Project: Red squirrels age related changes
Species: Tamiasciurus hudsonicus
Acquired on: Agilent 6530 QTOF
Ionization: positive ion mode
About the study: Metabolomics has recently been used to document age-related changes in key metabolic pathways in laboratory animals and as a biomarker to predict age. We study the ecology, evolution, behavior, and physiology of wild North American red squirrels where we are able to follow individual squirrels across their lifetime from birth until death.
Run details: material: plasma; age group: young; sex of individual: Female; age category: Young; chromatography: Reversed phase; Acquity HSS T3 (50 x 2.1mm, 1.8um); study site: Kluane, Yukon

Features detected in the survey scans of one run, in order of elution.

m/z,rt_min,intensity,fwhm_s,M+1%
196.135,23.39,6.5e3,3,22
617.932,23.39,5.2e3,3,77
820.555,23.39,4.9e3,8,-
599.409,23.39,4.7e3,4,-
601.513,23.39,3.1e3,8,-
598.400,23.40,1.5e4,3,62
155.111,23.40,1.0e4,3,20
290.237,23.40,9.4e3,2,-
370.356,23.40,9.1e3,27,-
517.336,23.40,9.0e3,2,41
271.263,23.40,8.2e3,3,22
812.547,23.40,8.0e3,4,52
595.919,23.40,5.8e3,3,69
293.245,23.40,4.0e3,3,-
496.344,23.40,3.7e3,22,-
789.605,23.40,3.2e3,4,-
776.578,23.40,2.8e3,4,-
576.388,23.41,1.5e4,4,68
573.905,23.41,5.5e3,3,68
554.374,23.41,1.3e4,3,53
405.751,23.41,3.3e3,8,-
718.508,23.41,2.6e3,3,-
532.362,23.42,1.3e4,3,53
719.567,23.42,6.5e3,4,51
529.879,23.42,5.3e3,3,60
551.894,23.42,5.1e3,4,67
859.540,23.42,3.4e3,30,-
579.425,23.42,3.0e3,4,-
510.348,23.43,1.0e4,4,56
615.460,23.43,5.4e3,4,-
533.372,23.43,3.2e3,4,-
508.373,23.43,3.0e3,3,-
703.555,23.44,3.8e3,6,52
507.864,23.44,3.6e3,3,-
485.853,23.44,3.3e3,3,-
953.703,23.44,2.8e3,3,-
842.591,23.45,1.7e4,12,52
488.334,23.45,1.0e4,3,46
466.321,23.45,9.1e3,2,44
864.577,23.45,7.5e3,5,-
583.398,23.45,5.0e3,3,38
143.030,23.45,4.6e3,33,-
447.346,23.45,3.7e3,5,-
464.368,23.45,3.4e3,4,-
395.316,23.45,3.2e3,4,-
465.376,23.45,2.5e3,16,-
931.772,23.46,8.7e3,6,-
142.990,23.46,8.5e3,41,-
444.309,23.46,5.8e3,3,44
876.756,23.46,4.1e3,3,-
904.740,23.46,3.6e3,9,-
883.761,23.46,3.3e3,12,-
781.626,23.46,3.2e3,3,-
440.773,23.46,3.2e3,4,-
811.676,23.46,3.1e3,6,74
923.744,23.46,3.0e3,15,66
894.751,23.46,2.9e3,5,-
900.716,23.46,1.1e4,7,-
419.317,23.46,5.8e3,11,35
866.606,23.46,4.9e3,3,43
896.744,23.46,3.7e3,6,-
667.619,23.46,3.2e3,22,-
821.586,23.47,6.5e3,4,-
571.402,23.47,4.3e3,3,-
661.528,23.48,1.1e4,4,46
442.303,23.48,9.4e3,10,-
777.573,23.48,5.8e3,4,49
273.258,23.48,4.0e3,3,-
632.466,23.48,3.9e3,4,54
798.564,23.49,1.6e4,10,57
733.545,23.49,6.9e3,4,49
691.535,23.49,6.6e3,4,42
844.602,23.49,5.7e3,12,51
742.507,23.49,5.3e3,2,-
316.252,23.50,1.2e4,3,-
319.260,23.50,5.9e3,3,-
616.441,23.50,3.4e3,5,-
393.306,23.50,3.3e3,5,-
552.402,23.50,3.2e3,5,-
718.503,23.51,1.3e4,3,-
689.523,23.51,5.6e3,3,40
577.514,23.51,4.8e3,15,49
519.373,23.51,4.5e3,3,-
544.348,23.51,2.6e3,4,-
536.401,23.51,5.8e3,3,45
645.492,23.51,5.1e3,3,44
503.379,23.52,9.1e3,3,-
564.428,23.52,3.0e3,4,-
601.478,23.53,6.2e3,3,-
685.582,23.53,3.4e3,37,-
741.549,23.53,2.7e3,4,-
455.328,23.54,5.4e3,4,-
557.440,23.54,5.3e3,4,-
126.986,23.54,4.9e3,55,-
801.586,23.54,3.9e3,6,-
504.436,23.54,2.9e3,17,-
781.627,23.54,2.6e3,7,-
818.591,23.55,1.6e4,4,48
569.387,23.55,1.5e4,4,32
615.447,23.55,5.2e3,4,-
